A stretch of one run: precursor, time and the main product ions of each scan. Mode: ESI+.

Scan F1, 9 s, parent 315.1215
105.0340  40; 149.0595  100; 150.0634  11

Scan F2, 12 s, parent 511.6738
126.0552  13; 138.0548  100; 144.0652  11; 168.0652  36; 186.0760  22; 204.0865  36; 245.0504  42; 263.0614  39; 305.0717  25; 365.1030  16

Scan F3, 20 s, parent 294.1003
86.0969  10; 98.0964  8; 128.1069  11; 143.0574  8; 161.0680  18; 212.1280  26; 230.1383  100; 231.1415  8; 258.1329  31; 276.1434  22

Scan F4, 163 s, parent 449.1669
130.0637  24; 156.0801  15; 159.0926  10; 183.0923  40; 184.0751  92; 185.0793  9; 188.0683  17; 229.0980  100; 230.1001  11; 281.0911  8

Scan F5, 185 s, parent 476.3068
89.0595  24; 130.0661  14; 133.0861  13; 156.0825  7; 177.1115  7; 183.0910  23; 184.0757  84; 188.0701  14; 229.0974  100; 230.1001  11

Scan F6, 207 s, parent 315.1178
105.0336  33; 106.0375  4; 149.0600  100; 150.0629  8

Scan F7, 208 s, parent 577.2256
227.0590  10; 245.0703  18; 263.0808  19; 265.1408  6; 337.1051  17; 365.1381  11; 415.1629  5; 541.1767  9; 542.1760  7; 577.2261  100

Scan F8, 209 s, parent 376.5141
97.1017  42; 107.0860  15; 125.0961  73; 135.0813  10; 143.1075  11; 149.0602  15; 170.0605  29; 171.1012  94; 177.0894  16; 189.1120  100

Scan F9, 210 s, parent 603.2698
227.0592  25; 245.0700  48; 263.0807  77; 264.0846  6; 281.0918  7; 415.1640  100; 416.1680  24; 433.1775  5

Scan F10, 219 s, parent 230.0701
77.0394  8; 105.0336  100; 147.9829  6; 149.0595  49; 160.9910  38; 165.9938  10; 179.0015  39; 184.0049  10; 197.0121  43; 215.0231  44

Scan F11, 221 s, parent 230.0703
77.0391  8; 105.0338  100; 147.9836  6; 149.0596  52; 160.9911  30; 165.9939  6; 179.0019  31; 184.0043  11; 197.0120  45; 215.0225  51

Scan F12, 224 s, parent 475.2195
130.0654  11; 146.0591  5; 183.0917  27; 184.0758  49; 185.0794  8; 188.0707  10; 213.1224  4; 229.0971  100; 230.1004  15; 257.0930  4

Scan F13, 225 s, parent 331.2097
105.0339  22; 105.0703  3; 106.0378  5; 149.0602  43; 150.0611  4; 227.1190  3; 240.0897  2; 255.1142  7; 331.2092  100

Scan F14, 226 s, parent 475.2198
130.0653  11; 146.0601  4; 156.0815  4; 183.0921  25; 184.0757  51; 185.0791  8; 188.0712  8; 229.0972  100; 230.1002  15; 257.0923  4

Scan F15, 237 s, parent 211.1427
70.0665  6; 84.9613  7; 98.0609  14; 105.0338  100; 106.0371  8; 114.0932  11; 138.1261  8; 149.0590  58; 154.0729  13; 211.1449  15

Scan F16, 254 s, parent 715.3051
127.0390  32; 145.0497  67; 147.1171  37; 165.1278  21; 175.1118  16; 193.1225  100; 211.1332  67; 229.1435  24; 355.1758  31; 373.1859  22

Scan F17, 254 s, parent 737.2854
145.0497  2; 365.1042  5; 377.1291  5; 423.0784  2; 527.1607  7; 554.2484  3; 557.2232  8; 677.2615  5; 678.2643  1; 737.2861  100

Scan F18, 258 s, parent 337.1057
84.0807  11; 131.0025  6; 149.0593  4; 163.0752  4; 276.1951  5; 335.1840  100; 337.1046  25

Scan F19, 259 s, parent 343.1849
91.0539  7; 105.0336  100; 106.0380  10; 133.1003  10; 147.1180  13; 163.0757  84; 164.0789  7; 175.1100  6; 193.1242  6; 262.1465  8

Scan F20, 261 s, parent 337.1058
84.0817  100; 129.1051  13; 133.0999  13; 154.0873  18; 165.1277  13; 210.1487  33; 276.1969  35; 321.2194  36; 335.1846  37; 337.1049  50

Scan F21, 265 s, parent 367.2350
147.1173  8; 154.0867  9; 192.1393  8; 193.1235  12; 210.1492  32; 262.1802  28; 307.2035  16; 308.1866  30; 365.1387  9; 367.2342  100

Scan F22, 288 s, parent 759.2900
297.1249  40; 298.1285  7; 299.1394  9; 473.1581  13; 523.2366  6; 583.2579  100; 584.2612  48; 585.2645  9; 741.2777  14; 759.2916  52

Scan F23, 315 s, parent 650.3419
70.0661  5; 133.0609  7; 213.0879  14; 230.1138  100; 231.1163  13; 262.1455  4; 337.1059  24

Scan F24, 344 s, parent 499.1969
233.0811  12; 277.0712  8; 286.1259  3; 289.1042  9; 375.1431  3; 377.2320  4; 437.2515  6; 497.1805  18; 497.2732  7; 499.1962  100

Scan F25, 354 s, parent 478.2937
70.0672  12; 105.0329  10; 109.1005  16; 114.0570  11; 116.0715  100; 180.1064  15; 222.1491  35; 250.1464  13; 335.2345  19; 407.0576  12

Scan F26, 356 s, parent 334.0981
105.0341  56; 106.0375  4; 149.0603  100; 150.0640  9; 160.9915  9; 179.0025  11; 197.0131  13; 215.0237  14

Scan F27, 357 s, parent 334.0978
105.0342  53; 149.0602  100; 150.0638  8; 160.9916  8; 179.0021  10; 197.0128  11; 215.0239  11

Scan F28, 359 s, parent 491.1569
105.0342  67; 149.0604  98; 150.0638  12; 197.0132  14; 215.0236  15; 334.0978  100; 371.0826  22; 389.0931  13; 475.1097  48; 476.1126  15

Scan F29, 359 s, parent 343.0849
105.0340  100; 106.0374  8; 149.0604  45; 150.0618  4; 163.0758  16; 182.9731  5; 212.9857  6; 239.0024  7; 265.0058  5; 283.0264  5

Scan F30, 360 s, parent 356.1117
105.0341  61; 149.0602  100; 150.0635  9; 160.9913  9; 179.0025  12; 197.0128  13; 215.0245  15; 285.0676  6; 311.0811  6

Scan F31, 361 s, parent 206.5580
77.0395  17; 105.0343  100; 147.9830  15; 160.9908  48; 161.9969  7; 165.9935  20; 179.0025  65; 184.0055  12; 197.0132  71; 202.0163  9

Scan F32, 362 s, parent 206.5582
77.0395  28; 95.0510  7; 105.0344  100; 106.0383  7; 117.0027  9; 147.9835  12; 160.9920  24; 179.0027  60; 184.0065  21; 197.0126  65

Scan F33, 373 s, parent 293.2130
81.0333  8; 95.0501  7; 107.0511  7; 121.0664  10; 123.0807  9; 151.1128  11; 165.1265  12; 197.0107  7; 265.1325  6; 293.2124  100

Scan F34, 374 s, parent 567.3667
84.0824  100; 130.0876  33; 275.2132  33; 276.1985  29; 293.2233  85; 294.2105  25; 337.1059  45; 339.2300  29; 357.2432  22; 485.3411  22

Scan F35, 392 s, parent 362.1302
105.0343  100; 106.0380  8; 160.9910  6; 163.0762  65; 164.0790  6; 179.0020  7; 197.0130  8; 215.0239  7

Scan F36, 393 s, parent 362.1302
105.0341  100; 106.0372  5; 160.9911  4; 163.0760  68; 164.0789  5; 197.0144  6

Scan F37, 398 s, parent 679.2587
337.1066  62; 338.1106  11; 365.1385  100; 366.1420  27

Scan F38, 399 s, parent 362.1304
105.0344  100; 106.0377  7; 160.9921  6; 163.0763  69; 164.0799  7; 179.0024  7; 197.0134  10; 215.0242  10

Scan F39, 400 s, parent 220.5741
77.0388  7; 95.0500  9; 105.0345  100; 147.9849  6; 160.9921  33; 165.9958  13; 179.0020  52; 184.0040  8; 197.0134  55; 215.0234  61

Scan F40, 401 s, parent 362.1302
105.0344  100; 106.0378  7; 160.9919  7; 163.0764  67; 164.0798  6; 179.0027  8; 197.0135  10; 215.0241  11

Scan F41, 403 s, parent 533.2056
105.0344  91; 163.0765  100; 164.0797  14; 301.1112  23; 362.1300  47; 381.1047  23; 399.1147  54; 503.1415  88; 504.1459  30; 521.1520  25

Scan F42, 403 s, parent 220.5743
77.0398  16; 95.0498  8; 105.0348  100; 147.9842  14; 160.9915  47; 179.0026  48; 184.0031  11; 197.0130  72; 215.0239  78; 216.0280  9

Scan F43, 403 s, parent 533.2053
105.0345  94; 163.0766  100; 301.1114  22; 362.1302  45; 381.1043  24; 399.1150  54; 400.1184  15; 503.1422  89; 504.1456  28; 521.1528  26

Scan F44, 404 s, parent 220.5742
77.0395  8; 105.0343  100; 106.0370  10; 147.9818  6; 160.9918  35; 165.9949  7; 179.0023  56; 184.0073  6; 197.0140  51; 215.0242  56

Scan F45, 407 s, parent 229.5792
77.0389  8; 105.0343  93; 147.9847  14; 160.9923  55; 165.9949  9; 179.0026  53; 180.0089  8; 184.0049  19; 197.0132  86; 215.0242  100

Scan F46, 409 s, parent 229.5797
77.0396  11; 105.0346  98; 147.9809  11; 160.9924  61; 165.9931  10; 179.0021  53; 184.0035  13; 197.0133  61; 202.0153  10; 215.0245  100

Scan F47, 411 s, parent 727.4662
123.0431  6; 133.0862  5; 255.1212  6; 365.1384  50; 366.1422  31; 367.1442  6; 383.1692  7; 385.1856  12; 725.4143  9; 727.4669  100

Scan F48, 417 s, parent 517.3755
121.0655  2; 181.0832  1; 255.1199  1; 275.1547  2; 514.3159  10; 514.8167  9; 515.1772  1; 515.3179  5; 515.8220  1; 517.3754  100

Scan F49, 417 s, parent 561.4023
105.0354  3; 149.0605  15; 163.0765  15; 164.0789  2; 193.0855  3; 365.1578  2; 558.3401  6; 558.8407  5; 559.3486  2; 561.4014  100

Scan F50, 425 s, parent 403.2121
105.0341  30; 106.0361  2; 123.0443  2; 123.0807  2; 163.0763  30; 164.0807  3; 251.0853  2; 372.2180  2; 401.2401  6; 403.2123  100

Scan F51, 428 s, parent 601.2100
233.0804  26; 233.1904  3; 234.0823  3; 277.2188  3; 341.3088  8; 381.0979  23; 382.0999  5; 479.1732  14; 480.1740  4; 601.2096  100

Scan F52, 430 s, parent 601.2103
233.0799  32; 233.1904  3; 234.0833  3; 277.2191  4; 341.3076  4; 381.0974  32; 382.1020  7; 479.1719  16; 480.1748  4; 601.2098  100

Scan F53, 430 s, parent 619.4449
393.9749  3; 413.9792  2; 415.9745  2; 455.9915  3; 475.9976  3; 477.9931  6; 540.0104  15; 541.0120  1; 558.0208  5; 619.4444  100

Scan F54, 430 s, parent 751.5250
751.5250  100

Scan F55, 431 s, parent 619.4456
331.9564  2; 393.9755  3; 413.9798  2; 415.9765  2; 455.9901  3; 475.9991  3; 477.9940  6; 540.0101  15; 558.0210  5; 619.4454  100

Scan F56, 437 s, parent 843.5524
123.0426  1; 233.1897  1; 277.2180  1; 839.5798  4; 840.5815  6; 841.5864  2; 843.5525  100

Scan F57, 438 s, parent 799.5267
277.2185  1; 795.5524  2; 796.5556  6; 797.5574  2; 799.5258  100

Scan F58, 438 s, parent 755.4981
751.5256  3; 752.5284  9; 753.4465  1; 753.5315  3; 755.4988  100

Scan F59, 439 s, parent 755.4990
751.5285  1; 752.5308  6; 753.4488  1; 753.5317  2; 755.4991  100

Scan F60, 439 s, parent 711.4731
123.0416  1; 365.1378  1; 366.1415  1; 707.5026  2; 708.5020  17; 709.5041  5; 711.4722  100

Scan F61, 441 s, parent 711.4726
365.1401  1; 707.4973  1; 708.5021  6; 709.5039  2; 711.4725  100

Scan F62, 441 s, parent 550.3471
121.0662  4; 233.1918  4; 277.2195  2; 407.2080  6; 451.2329  8; 495.2612  4; 547.3361  11; 547.8370  8; 548.3461  4; 550.3458  100

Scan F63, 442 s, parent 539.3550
121.0655  24; 165.0913  13; 233.1924  37; 277.2187  25; 363.1806  49; 407.2076  100; 408.2114  24; 451.2345  99; 452.2400  27; 495.2621  61

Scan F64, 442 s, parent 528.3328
121.0653  6; 233.1909  4; 363.1819  6; 407.2079  8; 451.2351  8; 495.2594  6; 525.3226  13; 525.8231  9; 526.3276  4; 528.3312  100

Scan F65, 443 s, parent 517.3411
121.0651  36; 165.0913  25; 233.1928  39; 277.2186  45; 363.1804  49; 407.2069  99; 408.2121  28; 451.2339  100; 495.2621  77; 496.2627  24

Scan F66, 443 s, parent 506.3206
121.0660  15; 165.0923  3; 233.1911  4; 407.2078  8; 451.2331  8; 495.2621  4; 503.3074  13; 503.8119  10; 504.3159  4; 506.3185  100

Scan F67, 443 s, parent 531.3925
528.3307  54; 528.8329  44; 529.3347  18; 529.8337  4; 531.3915  100

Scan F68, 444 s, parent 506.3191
121.0656  7; 233.1907  5; 363.1808  4; 407.2069  7; 451.2343  8; 495.2628  6; 503.3086  17; 503.8100  10; 504.3131  5; 506.3184  100

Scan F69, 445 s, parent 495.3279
121.0672  50; 147.0810  29; 165.0920  17; 233.1917  51; 277.2194  37; 363.1811  51; 407.2079  100; 408.2133  15; 451.2343  87; 452.2413  29

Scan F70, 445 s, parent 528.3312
89.0613  5; 121.0661  6; 123.0430  6; 133.0867  9; 233.1924  5; 407.2079  10; 451.2344  10; 525.3228  9; 525.8201  9; 528.3300  100

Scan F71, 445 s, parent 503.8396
121.0654  19; 363.1806  10; 379.1653  9; 407.2088  26; 408.2077  10; 415.1881  18; 433.1978  18; 451.2342  28; 495.2613  13; 501.3814  100

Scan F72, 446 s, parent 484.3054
121.0657  12; 133.0867  5; 233.1914  7; 363.1809  4; 407.2071  10; 451.2332  7; 481.2969  21; 481.7982  20; 482.3003  5; 484.3048  100

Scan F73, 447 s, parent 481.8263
89.0610  30; 121.0652  100; 133.0866  47; 195.1010  32; 277.2212  27; 363.1807  41; 407.2076  85; 451.2324  95; 452.2383  41; 452.2760  54

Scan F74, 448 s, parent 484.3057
121.0662  15; 123.0434  18; 209.0793  17; 237.1074  11; 407.2106  12; 451.2312  12; 481.2940  35; 481.7975  26; 482.2973  12; 484.3043  100

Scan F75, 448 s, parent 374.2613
95.0862  14; 112.0291  23; 131.0027  60; 149.0121  39; 223.0491  13; 263.2396  13; 319.1971  32; 337.2076  100; 338.2096  13; 355.2185  22

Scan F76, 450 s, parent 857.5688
233.1904  1; 234.1947  1; 277.2205  1; 278.2225  1; 853.6068  1; 854.6057  1; 857.5686  100

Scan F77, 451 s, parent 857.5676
233.1935  1; 277.2189  1; 278.2218  1; 854.5991  1; 857.5684  100

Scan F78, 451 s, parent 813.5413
277.2184  1; 810.5778  1; 813.5415  100

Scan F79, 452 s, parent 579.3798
121.0663  60; 165.0923  29; 233.1915  36; 363.1803  45; 407.2063  79; 451.2315  80; 495.2601  55; 576.3587  100; 576.8600  40; 577.3616  42

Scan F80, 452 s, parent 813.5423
233.1915  1; 277.2200  1; 810.5770  1; 813.5427  100

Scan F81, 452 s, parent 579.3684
121.0662  3; 233.1903  3; 363.1812  3; 407.2075  5; 451.2326  5; 495.2624  5; 576.3613  6; 576.8591  6; 577.3569  3; 579.3670  100

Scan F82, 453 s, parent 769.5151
277.2181  1; 766.4152  1; 766.5460  1; 769.5153  100

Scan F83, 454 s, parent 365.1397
109.1007  6; 121.0648  6; 123.0436  7; 123.0812  5; 209.0790  5; 243.0978  4; 317.1828  20; 335.1955  14; 363.2831  5; 365.1380  100

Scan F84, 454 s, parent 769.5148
123.0424  1; 277.2249  1; 766.5488  1; 769.5153  100

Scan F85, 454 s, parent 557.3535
121.0660  4; 233.1910  4; 277.2189  3; 363.1803  3; 407.2102  5; 451.2315  5; 495.2624  4; 554.3441  10; 554.8483  7; 557.3531  100

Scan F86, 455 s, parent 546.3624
121.0655  31; 209.0786  19; 233.1930  35; 277.2166  43; 317.1815  25; 363.1805  42; 407.2091  100; 451.2352  80; 452.2370  30; 495.2610  40

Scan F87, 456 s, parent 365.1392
123.0434  7; 145.0138  6; 173.0101  6; 177.0926  6; 243.1010  9; 317.1815  61; 318.1836  12; 335.1926  61; 336.1961  14; 365.1396  100

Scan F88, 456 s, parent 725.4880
123.0423  1; 253.1063  1; 255.1233  1; 277.2170  1; 278.2216  1; 722.5182  1; 725.4880  100

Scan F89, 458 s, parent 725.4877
123.0426  2; 137.0574  1; 209.0793  1; 267.1635  1; 279.1226  1; 285.1741  2; 303.1874  5; 365.1382  1; 385.1877  1; 725.4888  100

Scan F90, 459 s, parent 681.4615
123.0426  1; 137.0567  1; 197.0795  1; 234.1969  1; 337.1082  4; 338.1129  1; 365.1405  7; 366.1422  2; 678.4900  1; 681.4613  100

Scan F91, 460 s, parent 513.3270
121.0662  9; 123.0418  12; 137.0583  6; 341.3086  5; 407.2041  6; 451.2270  6; 495.2637  5; 510.3197  10; 510.8177  9; 513.3268  100

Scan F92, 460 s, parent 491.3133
121.0658  9; 363.1813  4; 407.2082  7; 451.2362  10; 459.7845  5; 488.3054  21; 488.8046  12; 489.3224  5; 489.3648  4; 491.3133  100

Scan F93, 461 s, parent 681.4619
137.0582  1; 181.0872  1; 193.0891  1; 197.0802  1; 337.1084  7; 338.1103  1; 365.1396  12; 366.1430  4; 679.3732  2; 681.4611  100

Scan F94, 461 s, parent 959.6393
123.0432  1; 131.0725  1; 133.0864  1; 175.0961  1; 233.1899  1; 277.2176  2; 278.2220  1; 955.6844  1; 956.6917  1; 959.6378  100

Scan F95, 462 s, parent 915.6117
123.0413  1; 165.0918  1; 233.1934  1; 234.1947  1; 277.2192  1; 278.2230  1; 912.6678  1; 915.6114  100

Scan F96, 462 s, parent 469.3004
97.0675  9; 121.0646  15; 181.0857  11; 209.0779  11; 267.1205  8; 277.2177  9; 466.2923  36; 466.7925  47; 467.2961  13; 469.2987  100

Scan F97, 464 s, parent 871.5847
233.1928  1; 277.2178  1; 278.2220  1; 871.5841  100

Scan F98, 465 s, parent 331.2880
71.0870  21; 81.0703  26; 85.1015  29; 95.0864  100; 109.1030  33; 123.1187  25; 149.0609  30; 239.2378  22; 257.2464  17; 313.2767  21

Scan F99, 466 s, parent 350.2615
112.0289  94; 121.0342  40; 131.0031  61; 149.0130  77; 167.0223  30; 223.0511  66; 295.1961  33; 313.2091  62; 331.2191  100; 332.2215  25

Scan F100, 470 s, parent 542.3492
121.0648  7; 123.0429  5; 165.0932  6; 209.0807  7; 407.2057  7; 451.2338  6; 495.2623  5; 539.3375  6; 539.8391  5; 542.3480  100

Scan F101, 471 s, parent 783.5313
123.0432  1; 137.0598  1; 181.0822  1; 184.0741  1; 195.0993  1; 197.0808  1; 209.0804  1; 780.4632  1; 781.4782  2; 783.5320  100

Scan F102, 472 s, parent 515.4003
123.0422  55; 137.0589  38; 223.0515  71; 231.1447  56; 313.2060  34; 331.2184  95; 350.2593  100; 350.7616  46; 387.2463  60; 451.2333  35

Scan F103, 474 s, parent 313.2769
81.0699  4; 95.0860  6; 105.0350  41; 109.1026  6; 121.1037  5; 137.0984  5; 149.0607  100; 150.0660  11; 181.0864  10; 183.0660  5

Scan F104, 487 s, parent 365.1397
105.0358  6; 123.0408  6; 123.0810  9; 181.0847  6; 307.1536  7; 319.1966  6; 320.2018  5; 337.2084  34; 363.1790  6; 365.1401  100

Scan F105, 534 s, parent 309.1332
95.0863  40; 102.0919  39; 109.1003  61; 116.1064  34; 123.0827  61; 123.1179  44; 179.0655  39; 221.1137  33; 307.1881  41; 309.1345  100

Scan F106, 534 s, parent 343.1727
97.0660  9; 105.0343  100; 121.1047  7; 123.0427  13; 163.0765  71; 164.0782  10; 183.0633  11; 197.0799  7; 209.0796  14; 255.1221  15

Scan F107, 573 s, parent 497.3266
123.0426  17; 137.0573  8; 179.1050  10; 181.0842  14; 193.0856  8; 195.0998  7; 209.0782  7; 237.1107  11; 251.1260  7; 497.3260  100

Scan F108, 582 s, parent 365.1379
60.0459  12; 97.0641  10; 123.0425  16; 123.0813  13; 177.0898  9; 179.0693  13; 209.0767  9; 284.2946  19; 363.1789  10; 365.1369  100

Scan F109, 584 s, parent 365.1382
123.0419  12; 123.0816  13; 137.0586  9; 163.0736  12; 193.0845  13; 209.0780  10; 284.2970  12; 307.1544  9; 363.1841  10; 365.1378  100

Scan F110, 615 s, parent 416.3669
97.0661  9; 109.0642  11; 119.0864  8; 123.0806  13; 150.0681  12; 151.0760  100; 152.0799  25; 177.0906  14; 191.1089  24; 416.3647  18

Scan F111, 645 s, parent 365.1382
123.0428  12; 123.0817  11; 193.0855  20; 209.0797  12; 223.0913  11; 237.1125  16; 243.0986  16; 363.1785  18; 363.2514  14; 365.1384  100

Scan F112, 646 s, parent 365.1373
95.0872  12; 121.0637  11; 123.0421  13; 179.0680  15; 193.0838  12; 209.0779  13; 293.1345  11; 309.1659  11; 363.2492  11; 365.1373  100

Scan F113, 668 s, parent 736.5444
74.0970  100; 75.0995  8; 123.0428  6; 137.0589  9; 179.0683  6; 181.0820  6; 195.0992  8; 197.0778  8; 209.0782  7; 255.1214  10

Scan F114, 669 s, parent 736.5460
74.0972  100; 123.0414  21; 137.0571  11; 181.0836  14; 193.0839  11; 195.0986  11; 197.0783  16; 209.0767  12; 255.1217  14; 295.1548  11

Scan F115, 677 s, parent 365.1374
123.0413  22; 163.0757  10; 193.0828  13; 223.0934  19; 305.2108  15; 307.1518  17; 363.1780  13; 363.2135  19; 363.3005  15; 365.1369  100

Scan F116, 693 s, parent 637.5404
123.0427  6; 137.0571  3; 181.0832  7; 197.0792  3; 209.0767  4; 237.1122  4; 253.1073  4; 255.1203  3; 323.1483  5; 637.5397  100

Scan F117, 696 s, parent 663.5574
123.0411  6; 137.0578  3; 195.1000  3; 197.0804  3; 209.0788  3; 237.1101  2; 255.1220  5; 329.1595  3; 661.3414  2; 663.5551  100

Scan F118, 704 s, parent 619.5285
123.0423  6; 181.0830  4; 195.0978  4; 197.0788  5; 209.0774  5; 253.1406  3; 255.1203  4; 313.1630  4; 540.0062  7; 619.5282  100

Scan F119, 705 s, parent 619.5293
123.0418  6; 137.0565  3; 197.0781  5; 209.0782  5; 255.1202  3; 329.1582  5; 455.9863  3; 477.9879  3; 540.0078  8; 619.5291  100

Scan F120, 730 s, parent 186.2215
98.9613  16; 100.9560  8; 114.9556  14; 116.9717  100; 117.9764  7; 118.9667  35; 126.9674  26; 128.9631  12; 148.9614  26; 150.9568  7

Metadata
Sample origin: Homo sapiens
MS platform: maXis
Clinical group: preterm infant
Method: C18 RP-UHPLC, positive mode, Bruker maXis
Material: infant stool
Data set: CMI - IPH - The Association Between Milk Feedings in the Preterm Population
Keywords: human, preterm infant, breastmilk, fecal, IPH
Repository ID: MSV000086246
